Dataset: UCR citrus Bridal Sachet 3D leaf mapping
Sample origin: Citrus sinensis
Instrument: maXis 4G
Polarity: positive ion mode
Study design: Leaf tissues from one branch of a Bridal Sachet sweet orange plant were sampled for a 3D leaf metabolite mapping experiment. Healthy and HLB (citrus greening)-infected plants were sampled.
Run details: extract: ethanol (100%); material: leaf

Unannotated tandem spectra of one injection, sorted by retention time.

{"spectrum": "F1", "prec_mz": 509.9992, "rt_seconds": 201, "mass": [107.069, 129.056, 132.982, 133.087, 145.026, 165.088, 177.020, 177.053, 207.133, 285.100, 494.807, 505.300, 507.204, 507.527], "rel": [12, 16, 15, 28, 21, 15, 12, 100, 15, 14, 22, 13, 14, 15]}

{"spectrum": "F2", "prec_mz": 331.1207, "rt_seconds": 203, "mass": [81.033, 149.057, 165.037, 167.109, 189.103, 200.997, 215.187, 226.953, 250.094, 257.107, 260.023, 299.132, 322.147, 331.123], "rel": [6, 9, 6, 6, 8, 6, 11, 7, 24, 7, 6, 7, 8, 100]}

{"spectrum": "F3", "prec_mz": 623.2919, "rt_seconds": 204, "mass": [131.049, 151.069, 161.135, 173.047, 173.077, 204.970, 207.133, 281.175, 282.177, 388.961, 408.119, 443.230, 505.863, 526.496], "rel": [5, 6, 7, 5, 5, 7, 10, 100, 19, 7, 5, 6, 5, 6]}

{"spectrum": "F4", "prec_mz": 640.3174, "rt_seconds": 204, "mass": [145.032, 163.059, 207.075, 207.135, 281.173, 282.177, 283.177, 299.187, 316.056, 317.059, 331.077, 332.083, 551.079, 605.300], "rel": [12, 10, 8, 15, 100, 17, 8, 15, 20, 8, 29, 19, 9, 10]}

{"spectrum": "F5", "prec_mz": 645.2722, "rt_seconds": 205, "mass": [107.087, 119.083, 136.119, 245.092, 282.180, 483.224, 488.081, 494.191, 553.138, 587.276, 624.202, 631.265, 643.194, 645.266], "rel": [9, 9, 9, 9, 10, 16, 9, 17, 9, 9, 9, 11, 13, 100]}

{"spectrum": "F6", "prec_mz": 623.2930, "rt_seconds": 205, "mass": [78.015, 93.082, 128.038, 131.045, 147.116, 159.109, 165.058, 273.268, 281.171, 281.209, 282.176, 327.290, 453.090, 526.502], "rel": [11, 12, 11, 17, 17, 13, 11, 12, 100, 14, 15, 12, 12, 17]}

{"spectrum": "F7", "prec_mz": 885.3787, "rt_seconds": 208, "mass": [119.045, 179.077, 234.113, 302.077, 328.141, 330.135, 470.004, 473.145, 548.204, 553.110, 629.683, 749.632, 882.262, 885.379], "rel": [7, 6, 6, 11, 6, 18, 7, 7, 7, 7, 6, 7, 7, 100]}

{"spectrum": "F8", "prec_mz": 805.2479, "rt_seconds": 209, "mass": [85.028, 149.057, 153.021, 154.022, 179.032, 195.064, 301.064, 327.085, 496.141, 497.140, 498.150, 625.196, 643.199, 657.200], "rel": [21, 25, 29, 18, 46, 58, 18, 15, 34, 100, 32, 15, 15, 28]}

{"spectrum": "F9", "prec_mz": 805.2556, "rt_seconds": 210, "mass": [129.049, 149.061, 153.018, 153.054, 163.041, 179.031, 195.063, 497.144, 498.140, 499.154, 521.142, 625.193, 657.173, 803.233], "rel": [21, 19, 29, 13, 9, 15, 20, 100, 33, 8, 17, 14, 10, 10]}

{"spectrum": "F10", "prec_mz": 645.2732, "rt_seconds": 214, "mass": [121.099, 153.020, 189.125, 204.062, 260.121, 285.124, 316.062, 333.185, 335.194, 397.221, 483.220, 503.160, 628.372, 645.266], "rel": [9, 11, 12, 9, 9, 16, 9, 9, 13, 11, 24, 9, 10, 100]}

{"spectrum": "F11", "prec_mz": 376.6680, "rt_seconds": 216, "mass": [108.051, 165.057, 191.064, 239.064, 268.124, 282.069, 305.116, 312.135, 327.166, 340.665, 354.653, 355.145, 355.168, 376.668], "rel": [10, 11, 10, 12, 12, 9, 10, 10, 10, 14, 81, 13, 12, 100]}

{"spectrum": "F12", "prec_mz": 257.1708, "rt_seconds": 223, "mass": [209.038, 234.956, 241.969, 246.012, 255.309, 257.170], "rel": [8, 5, 14, 5, 4, 100]}

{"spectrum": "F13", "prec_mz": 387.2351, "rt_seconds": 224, "mass": [213.084, 221.134, 225.032, 250.972, 264.993, 265.904, 266.083, 277.079, 277.901, 340.979, 346.022, 347.026, 350.240, 387.233], "rel": [7, 5, 4, 8, 5, 4, 4, 4, 6, 5, 6, 3, 5, 100]}

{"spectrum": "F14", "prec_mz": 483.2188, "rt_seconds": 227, "mass": [105.015, 167.100, 179.132, 219.172, 233.049, 282.176, 292.950, 311.162, 364.429, 426.281, 447.837, 450.346, 464.217, 483.224], "rel": [8, 13, 8, 9, 8, 9, 8, 10, 8, 10, 8, 8, 10, 100]}

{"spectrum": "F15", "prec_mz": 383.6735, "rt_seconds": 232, "mass": [136.074, 146.042, 167.995, 177.986, 228.925, 254.973, 264.090, 279.090, 303.076, 320.145, 369.161, 374.666, 376.173, 383.670], "rel": [6, 7, 7, 6, 9, 6, 7, 9, 6, 9, 11, 31, 9, 100]}

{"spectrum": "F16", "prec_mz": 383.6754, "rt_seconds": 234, "mass": [128.047, 157.058, 175.062, 261.144, 269.133, 270.012, 326.161, 360.667, 368.657, 369.675, 374.668, 375.173, 375.203, 383.673], "rel": [3, 4, 4, 3, 4, 3, 6, 5, 5, 3, 15, 5, 3, 100]}

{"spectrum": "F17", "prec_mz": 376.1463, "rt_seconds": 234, "mass": [130.065, 144.085, 174.915, 202.082, 220.046, 223.076, 226.019, 247.089, 273.091, 286.082, 288.915, 312.121, 374.167, 376.144], "rel": [16, 4, 4, 5, 5, 5, 4, 6, 5, 5, 5, 8, 7, 100]}

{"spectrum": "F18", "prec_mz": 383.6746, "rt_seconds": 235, "mass": [196.971, 219.069, 236.066, 241.089, 256.943, 289.135, 316.068, 332.658, 352.149, 368.671, 369.680, 374.679, 375.668, 383.675], "rel": [9, 7, 7, 8, 7, 7, 7, 8, 10, 9, 11, 19, 9, 100]}

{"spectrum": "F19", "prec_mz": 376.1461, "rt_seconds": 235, "mass": [130.062, 162.994, 170.057, 237.085, 241.083, 248.942, 269.083, 270.123, 283.106, 302.033, 313.114, 323.106, 363.106, 376.148], "rel": [9, 5, 6, 3, 4, 4, 6, 4, 6, 5, 5, 4, 7, 100]}

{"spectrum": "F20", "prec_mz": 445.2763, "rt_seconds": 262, "mass": [172.866, 174.919, 175.037, 263.103, 282.832, 329.955, 353.843, 362.113, 375.180, 384.992, 403.049, 427.296, 443.245, 445.278], "rel": [9, 7, 8, 10, 8, 6, 9, 7, 14, 9, 7, 6, 6, 100]}

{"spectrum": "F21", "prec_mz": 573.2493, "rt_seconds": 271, "mass": [225.067, 245.988, 260.996, 266.875, 291.001, 296.906, 343.026, 344.215, 352.061, 436.776, 526.510, 526.904, 527.010, 573.255], "rel": [11, 15, 12, 10, 8, 8, 10, 10, 12, 9, 42, 12, 20, 100]}

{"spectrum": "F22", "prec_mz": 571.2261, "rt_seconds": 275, "mass": [115.052, 117.068, 147.055, 159.115, 160.115, 323.178, 324.170, 324.182, 327.157, 427.046, 526.500, 527.039, 569.296, 571.228], "rel": [3, 6, 4, 29, 11, 28, 4, 6, 3, 4, 6, 5, 15, 100]}

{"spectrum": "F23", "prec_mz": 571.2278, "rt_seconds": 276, "mass": [109.021, 159.117, 160.118, 177.126, 187.113, 323.169, 373.661, 374.136, 433.820, 525.446, 526.506, 569.283, 569.308, 571.232], "rel": [13, 13, 12, 13, 11, 14, 11, 13, 11, 13, 38, 27, 30, 100]}

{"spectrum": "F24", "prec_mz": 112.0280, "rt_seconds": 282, "mass": [93.018, 99.019, 102.025, 109.028, 112.026], "rel": [51, 18, 12, 11, 100]}

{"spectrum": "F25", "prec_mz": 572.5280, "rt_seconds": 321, "mass": [89.060, 235.145, 258.885, 274.966, 325.873, 363.015, 493.845, 526.504, 527.003, 527.043, 527.504, 528.496, 547.003, 551.845], "rel": [13, 11, 12, 10, 10, 8, 8, 100, 28, 12, 9, 11, 16, 9]}

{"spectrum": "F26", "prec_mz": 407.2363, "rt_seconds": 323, "mass": [112.989, 177.009, 177.062, 186.922, 242.984, 268.927, 281.897, 303.110, 371.037, 380.108, 381.162, 388.022, 405.138, 407.237], "rel": [7, 7, 10, 10, 7, 8, 11, 8, 14, 9, 8, 12, 7, 100]}

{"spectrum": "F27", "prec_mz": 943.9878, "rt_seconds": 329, "mass": [269.104, 301.093, 386.985, 439.208, 640.115, 660.418, 666.889, 671.343, 739.628, 830.996, 854.607, 869.889, 941.573, 943.995], "rel": [13, 11, 17, 11, 18, 11, 10, 12, 12, 12, 13, 11, 17, 100]}

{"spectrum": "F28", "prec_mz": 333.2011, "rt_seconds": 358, "mass": [167.025, 253.043, 261.995, 285.964, 310.861, 329.123, 331.217, 333.203], "rel": [9, 8, 8, 10, 10, 7, 12, 100]}

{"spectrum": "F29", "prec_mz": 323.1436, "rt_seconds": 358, "mass": [85.098, 186.918, 198.952, 239.035, 240.857, 272.048, 276.862, 287.840, 300.914, 323.147], "rel": [11, 14, 14, 14, 10, 12, 5, 5, 8, 100]}

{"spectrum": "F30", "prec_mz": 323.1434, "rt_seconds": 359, "mass": [167.092, 219.948, 230.968, 242.983, 243.148, 245.005, 246.920, 279.046, 305.060, 310.288, 323.146], "rel": [12, 11, 13, 6, 6, 9, 6, 8, 8, 9, 100]}

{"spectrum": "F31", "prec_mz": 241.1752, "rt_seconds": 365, "mass": [81.030, 82.034, 84.951, 139.071, 142.061, 145.979, 153.086, 161.009, 183.136, 202.971, 203.058, 219.012, 234.040], "rel": [100, 6, 8, 9, 18, 10, 16, 9, 21, 7, 6, 8, 8]}

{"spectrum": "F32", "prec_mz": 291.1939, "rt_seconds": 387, "mass": [129.076, 189.999, 209.152, 214.006, 215.016, 247.163, 249.153, 254.965, 261.279, 273.094, 273.198, 274.180, 291.191], "rel": [11, 10, 8, 14, 10, 9, 9, 6, 15, 6, 16, 7, 100]}

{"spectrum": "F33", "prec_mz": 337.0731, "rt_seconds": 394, "mass": [131.002, 149.011, 151.056, 161.096, 179.993, 196.087, 204.013, 222.937, 226.058, 252.970, 267.044, 275.895, 331.231, 337.076], "rel": [16, 9, 13, 9, 10, 10, 8, 9, 8, 10, 11, 9, 8, 100]}

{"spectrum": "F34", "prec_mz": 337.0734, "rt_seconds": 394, "mass": [123.077, 179.003, 203.047, 222.996, 224.053, 225.051, 226.041, 229.018, 258.858, 271.994, 290.066, 296.973, 304.018, 337.073], "rel": [4, 4, 3, 6, 3, 3, 4, 3, 3, 5, 3, 4, 5, 100]}

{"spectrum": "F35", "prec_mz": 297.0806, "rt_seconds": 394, "mass": [91.054, 190.999, 210.972, 211.029, 223.029, 226.021, 250.250, 265.022, 266.999, 281.048, 283.026, 284.033, 284.970, 295.204], "rel": [26, 14, 14, 14, 13, 16, 16, 32, 100, 52, 76, 44, 14, 15]}

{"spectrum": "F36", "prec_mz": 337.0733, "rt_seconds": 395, "mass": [140.989, 153.957, 159.111, 203.153, 212.058, 226.061, 263.004, 264.018, 279.192, 296.897, 301.099, 320.251, 335.076, 337.074], "rel": [3, 5, 5, 3, 5, 3, 4, 4, 4, 5, 4, 4, 6, 100]}

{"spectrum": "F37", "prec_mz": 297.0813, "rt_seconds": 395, "mass": [98.985, 119.085, 185.992, 221.081, 225.029, 248.978, 261.059, 265.023, 266.998, 272.053, 281.047, 283.029, 284.028, 285.029], "rel": [20, 25, 15, 18, 22, 24, 16, 29, 24, 18, 26, 100, 47, 16]}

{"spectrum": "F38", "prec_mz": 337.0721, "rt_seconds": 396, "mass": [123.115, 165.086, 227.129, 228.047, 262.980, 263.022, 263.130, 288.947, 315.023, 318.942, 337.074], "rel": [11, 6, 21, 6, 9, 16, 12, 7, 8, 6, 100]}

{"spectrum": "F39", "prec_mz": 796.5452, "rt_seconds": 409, "mass": [89.058, 133.085, 193.101, 234.197, 353.215, 429.955, 496.077, 585.389, 629.433, 644.850, 705.669, 738.933, 779.510, 796.540], "rel": [37, 31, 8, 11, 10, 9, 8, 9, 10, 8, 10, 9, 19, 100]}

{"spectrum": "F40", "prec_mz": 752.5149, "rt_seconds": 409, "mass": [89.058, 132.970, 133.060, 134.095, 202.082, 233.190, 277.216, 613.012, 623.346, 711.069, 735.499, 736.504, 749.434, 752.517], "rel": [18, 17, 18, 23, 18, 24, 19, 26, 36, 24, 55, 30, 18, 100]}

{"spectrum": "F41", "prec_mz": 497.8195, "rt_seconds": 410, "mass": [89.057, 133.086, 155.100, 191.105, 221.138, 232.133, 243.150, 254.141, 265.164, 315.213, 337.229, 437.232, 481.259, 489.799], "rel": [62, 100, 51, 52, 52, 80, 51, 77, 52, 65, 49, 67, 52, 87]}

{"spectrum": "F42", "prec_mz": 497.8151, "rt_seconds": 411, "mass": [89.060, 133.082, 166.089, 177.113, 210.109, 221.134, 232.125, 254.140, 259.207, 305.158, 326.204, 486.828, 489.310, 489.808], "rel": [74, 87, 38, 100, 32, 38, 31, 82, 33, 33, 35, 27, 33, 29]}

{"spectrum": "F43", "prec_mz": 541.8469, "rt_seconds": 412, "mass": [89.060, 133.080, 177.109, 210.117, 230.145, 232.128, 254.142, 498.485, 507.497, 530.853, 531.354, 533.330, 533.832, 541.850], "rel": [89, 59, 68, 34, 35, 51, 42, 100, 40, 62, 56, 84, 42, 46]}

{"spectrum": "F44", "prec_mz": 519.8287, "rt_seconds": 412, "mass": [80.054, 89.061, 133.086, 134.085, 166.088, 177.111, 188.099, 210.124, 221.137, 283.174, 300.199, 451.204, 498.488, 511.314], "rel": [30, 37, 78, 22, 28, 100, 34, 21, 27, 26, 21, 22, 21, 41]}

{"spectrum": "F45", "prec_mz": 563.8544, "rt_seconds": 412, "mass": [89.059, 133.084, 177.113, 199.130, 210.117, 232.128, 254.139, 392.755, 437.238, 553.363, 555.339, 555.851, 561.871, 563.851], "rel": [67, 100, 46, 28, 20, 29, 51, 20, 23, 41, 46, 25, 21, 29]}

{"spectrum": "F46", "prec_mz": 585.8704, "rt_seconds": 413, "mass": [89.059, 133.083, 177.111, 199.127, 210.115, 221.138, 254.140, 276.155, 320.688, 574.873, 577.355, 583.402, 583.891, 585.876], "rel": [100, 97, 87, 27, 29, 51, 73, 91, 31, 37, 36, 35, 38, 54]}

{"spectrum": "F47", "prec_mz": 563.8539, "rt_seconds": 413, "mass": [133.088, 166.091, 175.095, 177.111, 188.100, 199.122, 210.115, 232.132, 254.142, 348.218, 393.216, 555.372, 561.385, 563.852], "rel": [42, 62, 100, 63, 47, 42, 40, 71, 55, 49, 34, 36, 34, 53]}

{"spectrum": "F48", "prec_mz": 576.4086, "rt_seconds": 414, "mass": [89.058, 133.085, 134.088, 175.096, 177.111, 178.110, 210.114, 275.199, 277.218, 520.322, 559.381, 560.395, 561.396, 576.416], "rel": [23, 48, 15, 20, 40, 13, 19, 18, 13, 19, 31, 28, 18, 100]}

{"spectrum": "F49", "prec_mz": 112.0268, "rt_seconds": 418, "mass": [84.016, 93.019, 98.005, 99.019, 106.011, 112.030], "rel": [42, 52, 13, 20, 8, 100]}

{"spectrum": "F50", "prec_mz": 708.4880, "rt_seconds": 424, "mass": [87.046, 133.085, 154.934, 166.091, 177.106, 206.042, 216.977, 218.175, 233.191, 279.987, 558.244, 564.337, 626.221, 708.480], "rel": [11, 19, 10, 10, 10, 10, 14, 10, 12, 15, 12, 11, 10, 100]}

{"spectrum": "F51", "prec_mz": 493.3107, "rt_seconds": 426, "mass": [117.070, 150.075, 173.062, 193.127, 261.969, 281.107, 290.963, 299.163, 322.932, 350.962, 383.018, 431.185, 439.001, 493.315], "rel": [13, 11, 15, 12, 11, 11, 12, 12, 11, 11, 12, 13, 11, 100]}

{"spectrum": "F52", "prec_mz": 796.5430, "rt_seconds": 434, "mass": [133.087, 176.084, 233.185, 260.208, 277.210, 340.947, 518.773, 619.322, 624.830, 670.564, 767.060, 779.507, 780.537, 796.548], "rel": [11, 17, 17, 14, 11, 11, 14, 12, 13, 13, 17, 13, 15, 100]}

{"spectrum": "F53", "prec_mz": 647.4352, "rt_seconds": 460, "mass": [89.060, 133.084, 134.090, 147.083, 150.068, 167.105, 177.112, 233.184, 277.219, 278.221, 279.224, 321.246, 535.307, 647.443], "rel": [27, 73, 9, 9, 7, 11, 29, 20, 27, 10, 9, 10, 8, 100]}

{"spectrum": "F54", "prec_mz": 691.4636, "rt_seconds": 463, "mass": [89.061, 131.071, 133.085, 175.094, 177.107, 178.112, 191.074, 233.188, 259.206, 265.170, 277.216, 303.228, 321.249, 691.468], "rel": [37, 23, 100, 11, 15, 15, 12, 53, 15, 17, 47, 10, 26, 54]}

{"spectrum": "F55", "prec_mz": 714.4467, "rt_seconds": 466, "mass": [127.035, 169.081, 174.052, 232.090, 243.122, 271.151, 331.173, 391.184, 419.221, 479.247, 710.493, 711.507, 712.505, 714.450], "rel": [5, 3, 3, 3, 3, 3, 3, 4, 4, 4, 7, 8, 4, 100]}

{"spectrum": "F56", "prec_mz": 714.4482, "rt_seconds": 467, "mass": [155.066, 199.092, 232.092, 255.152, 347.185, 391.188, 435.218, 463.254, 464.245, 641.355, 710.498, 711.493, 712.316, 714.448], "rel": [3, 2, 3, 2, 2, 2, 2, 2, 3, 2, 7, 3, 2, 100]}

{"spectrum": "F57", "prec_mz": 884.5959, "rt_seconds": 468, "mass": [87.030, 89.058, 121.063, 133.088, 134.079, 150.065, 165.088, 177.092, 233.188, 277.213, 336.068, 867.558, 868.571, 884.592], "rel": [5, 9, 8, 10, 6, 8, 6, 6, 15, 17, 5, 6, 7, 100]}

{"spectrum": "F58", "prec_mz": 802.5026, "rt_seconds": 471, "mass": [172.074, 214.126, 215.084, 247.109, 287.144, 375.196, 405.288, 524.268, 551.297, 567.287, 798.537, 798.581, 799.551, 802.500], "rel": [5, 4, 7, 4, 4, 4, 4, 5, 5, 4, 15, 7, 4, 100]}

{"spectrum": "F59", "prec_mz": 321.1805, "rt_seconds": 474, "mass": [103.040, 136.942, 145.019, 167.906, 174.066, 175.074, 189.164, 223.025, 233.186, 242.096, 267.069, 299.051, 321.179], "rel": [8, 7, 13, 5, 6, 15, 6, 10, 12, 12, 10, 8, 100]}

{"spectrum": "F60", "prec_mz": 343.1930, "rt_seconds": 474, "mass": [168.930, 174.899, 207.034, 223.163, 227.091, 232.076, 233.184, 277.093, 283.952, 299.044, 321.190, 323.276, 327.190, 343.194], "rel": [8, 9, 7, 12, 8, 8, 12, 12, 10, 10, 9, 9, 7, 100]}
